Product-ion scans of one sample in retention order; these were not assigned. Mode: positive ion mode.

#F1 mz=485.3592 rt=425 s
117.090 32
133.082 35
175.135 25
210.110 27
211.095 27
236.153 26
270.316 45
272.315 28
298.131 27
301.139 24
313.194 26
331.212 40
332.878 25
335.140 24
349.163 30
383.155 34
389.963 32
401.309 26
406.172 26
410.879 28
419.171 100
420.190 27
422.016 26
422.163 24
424.172 38
430.687 25
453.299 30
482.297 28

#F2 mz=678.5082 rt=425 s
107.880 54
133.086 73
150.095 46
177.111 96
183.811 49
209.096 47
211.132 54
237.138 49
247.204 78
249.240 67
270.317 76
291.227 100
293.169 51
311.207 48
313.120 61
325.116 57
331.217 45
376.250 49
391.304 46
399.243 76
401.314 52
407.272 51
407.300 51
408.236 55
488.018 60
535.062 60
621.391 48
641.089 49

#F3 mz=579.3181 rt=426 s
160.116 11
167.137 9
170.972 10
221.147 9
227.150 10
235.181 10
249.758 10
270.308 34
271.337 10
279.000 10
279.153 9
300.152 8
300.939 11
301.139 100
308.118 8
309.209 14
311.256 19
320.168 10
320.204 10
337.136 8
359.907 9
382.865 13
394.195 9
425.154 11
439.806 9
459.289 9
511.457 9
577.409 13

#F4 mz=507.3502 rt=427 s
108.089 60
109.064 64
123.078 54
137.056 62
149.056 65
169.052 56
200.100 58
232.078 62
233.075 58
237.099 63
250.940 59
270.309 100
279.147 67
303.202 60
332.258 59
339.293 65
351.940 63
355.114 63
363.110 62
377.263 56
382.652 67
383.186 60
395.252 63
484.180 60
504.296 68
505.079 59
505.274 77
505.338 83

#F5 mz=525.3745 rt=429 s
84.986 49
117.087 48
133.081 81
157.093 52
198.123 45
207.095 51
209.119 43
224.097 63
244.166 46
251.124 46
261.130 45
274.142 75
286.325 46
291.228 84
293.168 94
294.209 49
298.159 47
310.165 100
342.317 45
381.265 46
419.334 51
438.342 46
476.167 54
481.253 45
497.172 48
501.005 52
522.444 61
523.308 86

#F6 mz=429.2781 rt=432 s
93.073 21
95.048 24
124.104 21
136.125 24
151.151 25
161.137 23
179.178 27
218.078 25
219.176 35
220.176 23
224.139 27
259.147 23
269.132 22
294.978 25
306.869 28
311.290 95
311.385 23
315.191 100
316.192 41
324.328 27
325.318 23
325.368 25
366.287 23
369.246 56
370.239 55
403.174 22
410.278 21
427.489 21

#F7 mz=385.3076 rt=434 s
109.064 80
109.097 84
121.103 94
123.084 94
124.069 100
133.063 82
146.099 78
151.072 98
161.127 84
170.195 88
172.106 80
182.048 84
185.052 78
204.149 98
204.892 70
208.984 76
211.909 84
219.102 80
229.107 80
269.295 72
273.144 88
279.197 74
293.166 74
305.232 80
312.318 78
353.719 88
354.188 84
364.233 74

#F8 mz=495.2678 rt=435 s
67.050 28
123.075 21
123.113 23
134.977 100
169.094 22
181.035 24
182.992 24
183.105 22
201.087 21
203.028 21
209.015 38
213.069 30
234.952 24
257.135 30
274.174 22
285.329 21
290.941 27
318.106 23
319.193 22
322.161 38
361.266 39
362.268 21
387.162 25
391.958 28
422.393 25
448.224 25
493.266 41
493.332 33

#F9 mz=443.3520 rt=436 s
98.861 46
113.062 50
138.071 57
147.053 41
161.042 63
163.076 51
165.085 47
166.094 43
169.081 58
173.103 50
176.093 54
177.096 57
179.109 49
181.117 48
182.113 41
183.122 100
192.110 47
197.046 48
207.132 42
252.130 47
292.080 48
317.174 51
328.229 55
333.224 47
339.209 62
345.259 48
373.161 50
376.259 43

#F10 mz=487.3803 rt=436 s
107.047 63
133.102 68
136.123 77
149.041 62
202.107 68
215.073 57
215.117 57
265.141 75
268.186 80
286.198 58
293.150 100
298.039 75
301.178 68
314.224 65
315.228 72
327.213 60
364.180 63
375.186 58
383.141 57
387.323 68
390.168 69
393.107 69
416.357 69
419.185 98
421.208 72
423.208 57
431.271 66
441.111 62

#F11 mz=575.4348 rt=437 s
97.063 28
112.078 25
137.098 27
191.189 31
240.165 30
257.139 25
277.225 26
293.166 100
294.179 28
297.256 30
301.219 25
305.111 26
306.221 29
309.283 27
313.914 25
322.184 30
327.155 29
341.681 32
342.173 25
347.151 24
360.256 26
407.072 29
416.889 26
428.828 25
475.981 29
477.298 25
573.282 41
573.373 25

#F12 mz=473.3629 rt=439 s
95.088 51
117.069 53
133.066 53
135.050 52
149.129 49
173.129 50
179.065 78
186.132 48
194.084 51
205.152 73
207.066 76
221.078 49
225.074 100
231.097 48
236.135 56
240.097 54
264.098 65
287.941 57
293.169 61
323.160 50
343.050 48
363.212 48
364.165 55
386.129 68
434.244 50
459.303 49
467.882 55
471.257 86

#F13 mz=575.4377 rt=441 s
117.071 72
163.030 53
235.090 64
264.114 53
270.309 60
291.148 52
291.212 52
293.208 51
295.132 68
295.197 65
297.243 100
304.114 54
305.173 53
309.850 58
311.243 51
314.217 53
315.064 49
329.091 56
342.310 60
349.205 54
362.071 62
376.332 53
390.290 64
405.214 63
492.342 64
520.327 63
551.154 56
573.388 77

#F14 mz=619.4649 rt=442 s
95.086 32
151.111 32
159.118 32
161.130 31
195.114 40
220.930 31
235.136 32
258.148 39
263.171 30
288.928 33
293.168 47
295.119 30
295.156 32
297.241 69
298.340 32
300.915 32
311.148 31
347.243 32
349.174 100
350.182 40
351.171 35
352.254 33
395.205 55
415.163 35
416.239 36
460.426 33
464.016 33
617.895 33

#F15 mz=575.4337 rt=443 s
117.093 70
121.103 70
140.144 84
233.072 88
249.143 73
266.140 73
268.193 84
283.155 73
290.202 98
293.125 88
297.234 71
298.242 91
298.345 80
305.253 71
311.215 100
326.216 75
342.892 84
349.194 95
392.239 75
419.270 75
444.289 77
447.285 71
463.274 80
483.326 71
505.255 71
515.300 77
519.284 75
522.696 91

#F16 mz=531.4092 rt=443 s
108.079 54
117.092 67
150.945 66
165.088 45
179.059 59
203.147 53
214.093 57
234.157 49
235.884 68
243.042 53
262.142 56
263.132 57
283.708 59
286.299 46
290.216 48
315.301 46
329.232 48
349.235 49
350.668 48
366.196 90
401.262 53
419.502 46
447.231 49
473.299 100
489.304 52
516.412 47
529.332 60
529.663 54

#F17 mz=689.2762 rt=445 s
166.916 29
208.098 30
267.199 31
309.142 30
322.191 29
325.166 29
335.221 43
341.267 31
342.203 31
361.230 100
362.309 32
374.241 48
375.234 28
382.192 30
388.240 48
389.255 55
400.201 27
400.235 29
448.266 29
448.700 31
489.995 30
551.466 30
571.219 45
630.270 29
657.248 31
675.164 46
685.419 42
686.473 39

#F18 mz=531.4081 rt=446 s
99.077 88
140.140 76
197.126 93
205.168 91
208.170 69
211.159 67
227.099 76
235.141 79
238.907 100
240.078 93
245.137 88
249.142 76
252.192 67
265.117 79
280.156 69
286.321 67
302.190 69
316.175 67
327.240 76
328.004 93
365.192 88
370.121 81
378.876 78
393.275 91
445.316 69
515.344 76
529.244 71
529.821 97

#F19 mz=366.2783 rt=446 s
105.063 34
109.064 32
112.046 31
117.076 32
121.100 100
122.092 31
122.108 34
127.008 37
133.079 32
134.095 54
148.110 82
148.148 35
149.094 36
156.172 56
163.066 32
168.111 31
179.103 31
193.020 34
194.001 31
194.116 56
205.069 34
206.079 39
219.184 33
252.063 32
256.302 61
296.199 31
309.202 37
333.252 31

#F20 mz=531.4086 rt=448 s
117.089 88
131.069 44
137.074 52
147.113 45
175.070 42
208.921 41
220.126 44
253.149 73
263.122 41
267.200 47
286.303 100
288.205 49
289.162 46
290.206 43
293.169 46
303.074 53
320.262 45
331.178 50
332.178 45
342.844 63
363.216 41
367.191 55
385.312 43
433.179 46
434.879 43
473.406 46
516.367 44
529.304 50

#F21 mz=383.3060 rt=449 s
93.068 37
94.072 34
99.058 36
109.064 100
111.040 36
133.099 42
147.116 37
149.093 62
153.054 97
153.088 33
154.025 34
154.075 38
154.931 38
159.078 32
167.130 43
172.112 36
176.106 56
177.107 35
179.144 60
181.052 73
197.052 42
243.080 33
248.038 83
258.277 38
259.199 39
260.033 33
294.204 33
319.116 38

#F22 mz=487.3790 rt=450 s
109.097 45
129.089 62
171.007 57
175.075 52
179.072 55
205.032 55
205.122 46
207.063 46
216.945 56
219.064 48
219.097 100
221.122 51
224.990 52
225.073 54
228.123 49
232.066 50
235.163 80
238.029 49
281.176 51
290.197 55
305.215 60
309.031 54
315.199 48
349.179 49
355.215 46
363.091 46
383.143 49
428.844 50

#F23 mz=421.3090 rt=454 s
123.042 43
133.079 31
137.095 42
139.039 30
147.110 67
165.098 29
173.109 30
191.107 46
192.104 30
203.107 35
204.136 48
209.133 34
219.111 35
232.134 31
233.139 34
239.231 29
250.140 100
265.060 29
294.104 31
307.188 29
313.201 30
352.257 32
353.233 33
357.191 30
388.247 33
403.276 44
404.291 58
419.274 29

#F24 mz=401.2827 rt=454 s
95.096 9
109.025 9
117.063 9
123.091 14
125.088 10
129.087 10
135.118 9
139.041 11
145.097 15
149.151 9
155.151 9
159.111 18
173.129 14
182.105 8
187.149 10
195.117 9
197.091 9
203.153 9
210.139 9
211.116 10
221.087 10
224.048 8
295.163 9
300.118 10
305.184 9
331.210 10
352.915 9
399.308 100

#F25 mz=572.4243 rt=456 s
157.098 100
157.126 57
173.132 49
181.089 47
186.123 59
195.128 43
201.076 41
211.168 40
215.145 50
233.180 43
251.183 43
262.177 48
273.141 49
287.162 55
291.217 41
291.244 43
292.231 41
303.209 46
312.129 43
312.266 50
342.189 40
388.233 56
389.258 70
390.243 42
454.169 41
502.977 44
505.340 44
515.300 43

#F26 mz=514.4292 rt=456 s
95.081 12
109.906 14
119.083 11
135.084 15
142.976 11
154.037 13
159.078 11
176.085 13
179.936 16
210.137 11
226.114 12
230.139 41
231.091 11
267.203 15
281.096 24
286.201 36
302.198 12
306.883 12
322.238 12
331.142 12
342.262 100
343.260 14
376.311 13
398.325 47
400.334 12
402.281 16
431.346 15
455.226 11

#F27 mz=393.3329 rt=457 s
108.041 12
119.082 12
121.123 13
123.042 12
131.084 10
133.084 10
135.047 13
161.133 12
166.092 10
171.022 11
178.121 19
211.101 11
217.121 11
218.161 11
219.126 13
223.134 11
231.149 12
232.133 11
237.118 11
252.083 13
262.174 100
270.090 11
273.154 11
277.190 12
277.268 12
281.099 16
287.235 11
311.092 11

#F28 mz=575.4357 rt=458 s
119.087 54
157.123 97
165.019 53
179.069 52
195.187 52
207.178 68
233.083 59
251.080 53
256.998 56
265.154 53
273.213 53
274.063 51
274.145 71
302.153 62
308.145 65
314.193 100
334.275 52
347.218 89
350.311 65
359.145 65
374.327 57
388.257 52
390.255 81
405.195 57
418.239 68
505.341 52
506.339 52
572.406 52

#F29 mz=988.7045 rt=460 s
191.129 9
224.137 7
231.124 8
277.122 9
347.188 7
358.162 7
374.308 14
375.259 8
375.301 9
377.207 10
387.260 10
388.243 100
388.295 11
389.249 48
389.301 10
390.256 8
390.290 9
391.226 8
392.316 13
551.294 8
596.317 9
619.133 10
623.410 45
624.414 18
629.257 11
655.900 8
783.070 9
946.273 8

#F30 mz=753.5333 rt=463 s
164.110 4
303.236 4
308.146 4
323.178 4
347.196 4
388.094 5
388.243 100
389.247 32
389.296 7
390.252 6
390.297 6
392.315 11
414.713 4
417.177 4
448.300 4
475.273 6

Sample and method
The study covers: Acropora, Porites
Instrument: maXis
Transect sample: D
Material: coral or algae tissue disc
Extract: 70% methanol
Method: maXis qTOF positive mode
Setting: Vostok island
Project: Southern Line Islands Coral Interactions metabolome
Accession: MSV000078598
